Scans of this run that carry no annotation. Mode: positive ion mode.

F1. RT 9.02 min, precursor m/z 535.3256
very strong (over 60%) at m/z 495.302 / 535.327.
medium (5 to 25%) at m/z 496.306 / 282.277 / 299.299 / 281.297 / 142.027 / 184.893.

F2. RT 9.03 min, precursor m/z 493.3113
very strong (over 60%) at m/z 493.316.
weak (up to 5%) at m/z 421.326.

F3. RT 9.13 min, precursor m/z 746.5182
very strong (over 60%) at m/z 746.517.
medium (5 to 25%) at m/z 164.922 / 222.881.
weak (up to 5%) at m/z 335.834 / 184.072.

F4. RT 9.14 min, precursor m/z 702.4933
very strong (over 60%) at m/z 702.492.
weak (up to 5%) at m/z 320.295 / 164.920 / 184.073 / 361.236 / 86.099.

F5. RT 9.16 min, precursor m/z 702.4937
very strong (over 60%) at m/z 702.493.
weak (up to 5%) at m/z 164.922 / 560.505 / 320.297 / 449.289 / 346.790.

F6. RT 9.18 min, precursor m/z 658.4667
very strong (over 60%) at m/z 658.466.
weak (up to 5%) at m/z 621.456.

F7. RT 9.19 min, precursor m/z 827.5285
very strong (over 60%) at m/z 827.528.
medium (5 to 25%) at m/z 566.553 / 567.562 / 825.551 / 222.878 / 89.060 / 82.945 / 564.539.
weak (up to 5%) at m/z 164.923 / 565.540 / 133.083 / 342.780 / 184.890 / 268.277.

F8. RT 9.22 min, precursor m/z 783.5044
very strong (over 60%) at m/z 783.503.
medium (5 to 25%) at m/z 464.281 / 524.503 / 522.530 / 780.524 / 502.257 / 184.076 / 164.923 / 133.084 / 400.724 / 486.270.

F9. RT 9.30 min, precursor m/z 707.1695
very strong (over 60%) at m/z 707.170.
medium (5 to 25%) at m/z 357.070 / 355.070 / 428.283 / 356.072.
weak (up to 5%) at m/z 223.063 / 285.013 / 225.059 / 281.051 / 267.000 / 355.265 / 337.250 / 224.065 / 164.920 / 431.089 / 412.284 / 299.066 / 353.247 / 374.102 / 297.086 / 372.101 / 373.096.

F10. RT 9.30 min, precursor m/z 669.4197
very strong (over 60%) at m/z 669.418.
medium (5 to 25%) at m/z 355.263 / 357.278 / 341.016 / 359.030 / 309.260.
weak (up to 5%) at m/z 342.017 / 429.091 / 184.889 / 149.048 / 355.072 / 73.048 / 207.034 / 225.046 / 339.268 / 147.067 / 281.054 / 261.186 / 285.015 / 337.253 / 344.016 / 431.094.

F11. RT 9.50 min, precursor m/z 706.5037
very strong (over 60%) at m/z 706.503.
medium (5 to 25%) at m/z 414.305 / 339.271 / 588.547 / 704.492 / 158.080.
weak (up to 5%) at m/z 355.072 / 587.550 / 80.948 / 164.920.

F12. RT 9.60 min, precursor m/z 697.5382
very strong (over 60%) at m/z 414.301 / 697.539.
strong (25 to 60%) at m/z 415.303 / 339.269.
medium (5 to 25%) at m/z 215.181 / 201.164 / 695.526 / 158.081 / 340.273 / 321.256 / 323.258 / 147.117 / 416.306 / 318.208 / 243.176 / 322.261.
weak (up to 5%) at m/z 229.196 / 243.213 / 159.118 / 252.160 / 397.272 / 149.132.

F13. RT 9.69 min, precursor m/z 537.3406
very strong (over 60%) at m/z 537.341.
medium (5 to 25%) at m/z 282.279.
weak (up to 5%) at m/z 283.284 / 299.304 / 499.276 / 184.887 / 363.791 / 264.270 / 500.282.

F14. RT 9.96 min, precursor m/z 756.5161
very strong (over 60%) at m/z 756.515.
weak (up to 5%) at m/z 486.266 / 474.264 / 148.005 / 694.581 / 695.591 / 255.210 / 475.262 / 696.605 / 476.272 / 697.469 / 754.585 / 537.468 / 477.278 / 203.185 / 635.501 / 698.493 / 753.575.

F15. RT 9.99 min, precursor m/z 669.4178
very strong (over 60%) at m/z 414.300 / 669.417.
strong (25 to 60%) at m/z 339.269 / 415.304.
medium (5 to 25%) at m/z 201.164 / 321.258 / 215.181 / 158.081 / 340.272 / 229.197 / 243.213 / 149.132 / 243.176 / 318.206.
weak (up to 5%) at m/z 304.190 / 238.145 / 229.158 / 135.117 / 147.116 / 306.206 / 416.307 / 266.177.

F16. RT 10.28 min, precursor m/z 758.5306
very strong (over 60%) at m/z 758.529.
medium (5 to 25%) at m/z 476.275.
weak (up to 5%) at m/z 486.268 / 148.004 / 504.276 / 755.531 / 477.284 / 487.266 / 417.237 / 697.588 / 635.512 / 592.534.

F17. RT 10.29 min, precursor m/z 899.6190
very strong (over 60%) at m/z 899.622.
medium (5 to 25%) at m/z 537.341 / 736.553 / 538.346 / 737.550 / 758.540.
weak (up to 5%) at m/z 760.542 / 732.516.

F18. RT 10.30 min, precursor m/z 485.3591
very strong (over 60%) at m/z 485.358 / 119.008.
medium (5 to 25%) at m/z 411.321 / 120.012 / 412.322.

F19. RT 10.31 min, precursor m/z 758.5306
very strong (over 60%) at m/z 758.528.
medium (5 to 25%) at m/z 476.275 / 486.262.
weak (up to 5%) at m/z 148.004 / 485.355 / 504.273 / 699.489 / 477.280 / 756.626 / 487.274 / 478.271 / 700.502 / 635.502 / 636.501 / 361.247.

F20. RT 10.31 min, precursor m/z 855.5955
very strong (over 60%) at m/z 855.594.
strong (25 to 60%) at m/z 493.315.
medium (5 to 25%) at m/z 494.318.
weak (up to 5%) at m/z 493.250 / 495.312 / 303.268 / 355.073 / 853.062 / 357.066 / 282.053.

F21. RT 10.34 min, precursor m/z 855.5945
very strong (over 60%) at m/z 855.599.
strong (25 to 60%) at m/z 493.314.
medium (5 to 25%) at m/z 494.317.
weak (up to 5%) at m/z 355.077 / 799.419 / 373.101 / 495.315 / 781.413 / 822.392 / 740.526 / 800.421 / 741.514 / 699.504.

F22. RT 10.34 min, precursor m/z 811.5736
very strong (over 60%) at m/z 811.569.
strong (25 to 60%) at m/z 449.288.
medium (5 to 25%) at m/z 450.291.
weak (up to 5%) at m/z 740.515 / 699.496 / 741.520 / 808.515 / 451.295 / 700.502 / 283.263 / 535.271 / 449.215 / 677.509 / 534.254 / 678.508.

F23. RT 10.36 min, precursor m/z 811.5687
very strong (over 60%) at m/z 811.570 / 449.288.
medium (5 to 25%) at m/z 450.292.
weak (up to 5%) at m/z 451.293 / 699.490 / 740.522 / 808.510 / 741.521.

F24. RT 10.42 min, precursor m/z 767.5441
very strong (over 60%) at m/z 405.263 / 767.544.
medium (5 to 25%) at m/z 406.267.
weak (up to 5%) at m/z 407.268 / 703.527.

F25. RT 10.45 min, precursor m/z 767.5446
very strong (over 60%) at m/z 405.263 / 767.542.
medium (5 to 25%) at m/z 419.255 / 406.267 / 701.512 / 420.262 / 702.512 / 764.578.
weak (up to 5%) at m/z 765.579 / 763.574 / 407.262 / 703.521 / 699.503 / 674.497 / 464.280 / 714.522 / 765.022 / 679.523 / 216.926 / 704.549 / 465.278.

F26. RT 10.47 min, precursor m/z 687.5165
very strong (over 60%) at m/z 687.517.
weak (up to 5%) at m/z 685.431 / 685.391 / 684.522 / 684.417 / 626.397.

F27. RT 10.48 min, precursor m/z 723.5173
very strong (over 60%) at m/z 361.235.
strong (25 to 60%) at m/z 723.518.
medium (5 to 25%) at m/z 362.240 / 674.482.
weak (up to 5%) at m/z 685.436.

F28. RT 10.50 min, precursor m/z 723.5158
very strong (over 60%) at m/z 361.236.
strong (25 to 60%) at m/z 723.518.
medium (5 to 25%) at m/z 362.240 / 674.483 / 675.493.
weak (up to 5%) at m/z 363.241 / 685.434 / 673.475.

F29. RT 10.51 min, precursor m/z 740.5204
very strong (over 60%) at m/z 740.521 / 699.493.
strong (25 to 60%) at m/z 701.504 / 700.501.
medium (5 to 25%) at m/z 738.559 / 460.282 / 419.254 / 737.552 / 702.508 / 673.474 / 461.285.
weak (up to 5%) at m/z 679.514 / 82.950 / 677.524 / 674.483 / 458.264 / 720.555 / 675.503 / 703.506 / 420.252 / 80.950 / 669.406.

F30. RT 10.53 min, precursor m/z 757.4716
very strong (over 60%) at m/z 757.469.
medium (5 to 25%) at m/z 699.496 / 700.499.
weak (up to 5%) at m/z 701.507 / 476.282 / 504.264 / 754.499.

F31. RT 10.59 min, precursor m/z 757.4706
very strong (over 60%) at m/z 757.470.
medium (5 to 25%) at m/z 699.491 / 701.512.
weak (up to 5%) at m/z 702.512 / 700.494 / 419.259 / 754.533.

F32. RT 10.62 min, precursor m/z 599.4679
very strong (over 60%) at m/z 599.463.
weak (up to 5%) at m/z 158.964 / 309.266 / 597.337 / 337.257 / 95.087.

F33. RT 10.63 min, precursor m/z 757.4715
very strong (over 60%) at m/z 757.469.
medium (5 to 25%) at m/z 701.514 / 699.498.
weak (up to 5%) at m/z 486.270 / 623.507 / 702.520 / 226.954.

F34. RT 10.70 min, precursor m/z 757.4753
very strong (over 60%) at m/z 757.471.
medium (5 to 25%) at m/z 476.272.
weak (up to 5%) at m/z 639.489 / 754.529 / 755.541 / 702.496 / 486.271.

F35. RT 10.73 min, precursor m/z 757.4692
very strong (over 60%) at m/z 757.471.
medium (5 to 25%) at m/z 639.493 / 754.535 / 640.503.
weak (up to 5%) at m/z 472.281 / 755.524 / 486.279 / 216.926 / 226.950 / 476.272 / 473.289.

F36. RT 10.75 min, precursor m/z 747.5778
very strong (over 60%) at m/z 747.575.
strong (25 to 60%) at m/z 701.509.
medium (5 to 25%) at m/z 702.515 / 676.494.
weak (up to 5%) at m/z 687.484 / 669.426 / 688.493 / 744.547.

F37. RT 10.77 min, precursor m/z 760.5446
very strong (over 60%) at m/z 760.548 / 757.469.
strong (25 to 60%) at m/z 758.471 / 701.512.
medium (5 to 25%) at m/z 702.507 / 476.276.
weak (up to 5%) at m/z 419.263 / 679.526 / 703.529 / 477.278 / 158.963.

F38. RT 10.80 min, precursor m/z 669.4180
very strong (over 60%) at m/z 669.419.
weak (up to 5%) at m/z 667.538 / 435.265 / 311.292.

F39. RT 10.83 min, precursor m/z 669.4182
very strong (over 60%) at m/z 669.419.
weak (up to 5%) at m/z 667.564 / 327.233 / 666.619.

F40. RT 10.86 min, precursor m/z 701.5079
very strong (over 60%) at m/z 701.508.
strong (25 to 60%) at m/z 419.255.
medium (5 to 25%) at m/z 420.265 / 361.238 / 355.072.
weak (up to 5%) at m/z 327.230 / 299.058 / 281.054.

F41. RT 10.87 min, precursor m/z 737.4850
very strong (over 60%) at m/z 701.509.
strong (25 to 60%) at m/z 702.512.
medium (5 to 25%) at m/z 679.530 / 80.949 / 675.497 / 680.528 / 419.258 / 676.499 / 737.484 / 703.519 / 734.505 / 420.259.
weak (up to 5%) at m/z 82.945 / 735.502 / 669.410 / 704.522 / 670.419 / 653.510 / 734.991.

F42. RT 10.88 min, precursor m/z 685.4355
very strong (over 60%) at m/z 685.436.
weak (up to 5%) at m/z 685.534.

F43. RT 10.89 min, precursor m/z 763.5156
very strong (over 60%) at m/z 101.071.
medium (5 to 25%) at m/z 701.509 / 702.509 / 760.563 / 419.254 / 703.510.
weak (up to 5%) at m/z 760.469 / 679.520 / 761.591 / 102.076 / 761.551 / 759.576 / 98.073.

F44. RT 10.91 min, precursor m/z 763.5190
very strong (over 60%) at m/z 101.071.
strong (25 to 60%) at m/z 701.508.
medium (5 to 25%) at m/z 702.516 / 419.257 / 760.482 / 703.523 / 102.075 / 760.551 / 637.511 / 761.473 / 704.528.
weak (up to 5%) at m/z 685.450 / 761.572 / 680.533 / 679.529 / 551.331.

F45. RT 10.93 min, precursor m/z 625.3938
very strong (over 60%) at m/z 622.028 / 625.392.
medium (5 to 25%) at m/z 623.033 / 540.007 / 477.990.
weak (up to 5%) at m/z 393.971 / 558.021 / 455.986 / 475.993 / 541.013 / 331.959 / 415.968.

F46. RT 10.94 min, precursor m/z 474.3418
very strong (over 60%) at m/z 474.340.
medium (5 to 25%) at m/z 208.044.
weak (up to 5%) at m/z 209.051 / 471.331.

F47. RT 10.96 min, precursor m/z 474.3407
very strong (over 60%) at m/z 474.340.
medium (5 to 25%) at m/z 208.044 / 209.050.
weak (up to 5%) at m/z 471.328 / 210.042 / 472.332.

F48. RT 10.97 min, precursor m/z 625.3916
very strong (over 60%) at m/z 622.028 / 625.393.
strong (25 to 60%) at m/z 623.031.
medium (5 to 25%) at m/z 540.009 / 477.991.
weak (up to 5%) at m/z 558.021 / 455.989 / 393.969 / 475.997 / 413.975 / 541.007.

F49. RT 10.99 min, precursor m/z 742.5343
very strong (over 60%) at m/z 742.536.
medium (5 to 25%) at m/z 460.282 / 461.282.
weak (up to 5%) at m/z 419.254 / 701.508 / 462.289.

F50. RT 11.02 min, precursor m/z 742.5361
very strong (over 60%) at m/z 742.535.
medium (5 to 25%) at m/z 460.282 / 461.282 / 701.511.
weak (up to 5%) at m/z 702.510 / 704.516 / 462.278 / 703.504 / 739.582 / 117.961.

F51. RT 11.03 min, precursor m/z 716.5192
very strong (over 60%) at m/z 716.520.
strong (25 to 60%) at m/z 713.445 / 714.449 / 460.281.
medium (5 to 25%) at m/z 461.284.

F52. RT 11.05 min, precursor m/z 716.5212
very strong (over 60%) at m/z 716.519 / 713.444.
strong (25 to 60%) at m/z 714.448.
medium (5 to 25%) at m/z 460.281 / 461.283.
weak (up to 5%) at m/z 462.288.

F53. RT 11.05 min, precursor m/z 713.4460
very strong (over 60%) at m/z 713.443.
medium (5 to 25%) at m/z 460.279.
weak (up to 5%) at m/z 642.514 / 461.285 / 542.433 / 643.502.

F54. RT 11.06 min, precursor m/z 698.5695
very strong (over 60%) at m/z 416.317.
strong (25 to 60%) at m/z 341.287 / 323.273 / 417.318.
medium (5 to 25%) at m/z 342.290 / 324.278 / 177.127 / 201.163 / 217.199 / 641.510 / 355.072 / 226.142 / 320.220.
weak (up to 5%) at m/z 227.181 / 213.163 / 252.160 / 203.181 / 371.109 / 163.153 / 189.164 / 416.266 / 149.135.

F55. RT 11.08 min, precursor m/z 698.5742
very strong (over 60%) at m/z 416.317.
strong (25 to 60%) at m/z 341.285 / 323.276 / 417.320.
medium (5 to 25%) at m/z 342.284 / 121.100 / 252.159 / 201.162 / 324.279 / 135.115 / 159.119 / 177.166 / 198.116 / 173.132 / 177.127 / 149.132 / 320.227.
weak (up to 5%) at m/z 267.217 / 199.149 / 306.206 / 217.194 / 229.196.

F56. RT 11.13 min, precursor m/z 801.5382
very strong (over 60%) at m/z 801.534.
medium (5 to 25%) at m/z 742.536.
weak (up to 5%) at m/z 743.520.

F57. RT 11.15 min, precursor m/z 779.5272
very strong (over 60%) at m/z 779.527.
medium (5 to 25%) at m/z 641.514 / 714.454 / 642.520 / 713.446 / 669.414.
weak (up to 5%) at m/z 625.391 / 777.589.

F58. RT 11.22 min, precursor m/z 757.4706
very strong (over 60%) at m/z 757.473.
weak (up to 5%) at m/z 669.416.

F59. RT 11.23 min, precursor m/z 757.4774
very strong (over 60%) at m/z 757.473.
weak (up to 5%) at m/z 713.452 / 90.977.

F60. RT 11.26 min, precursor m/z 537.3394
very strong (over 60%) at m/z 537.340.
strong (25 to 60%) at m/z 282.280.
weak (up to 5%) at m/z 283.285 / 299.306 / 281.296 / 300.311 / 215.089 / 171.065 / 535.214 / 147.042 / 287.152 / 142.062 / 155.066.

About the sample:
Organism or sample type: Homo sapiens
Instrument: maXis
Preparation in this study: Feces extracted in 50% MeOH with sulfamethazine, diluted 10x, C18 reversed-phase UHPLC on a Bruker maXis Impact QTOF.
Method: C18 RP-UHPLC, Bruker maXis Impact
Clinical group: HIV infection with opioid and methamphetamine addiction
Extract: 50% methanol
Treatment: with buffer
Material: feces
Data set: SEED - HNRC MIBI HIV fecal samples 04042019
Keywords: CMI, SEED, HIV, fecal, Human
MassIVE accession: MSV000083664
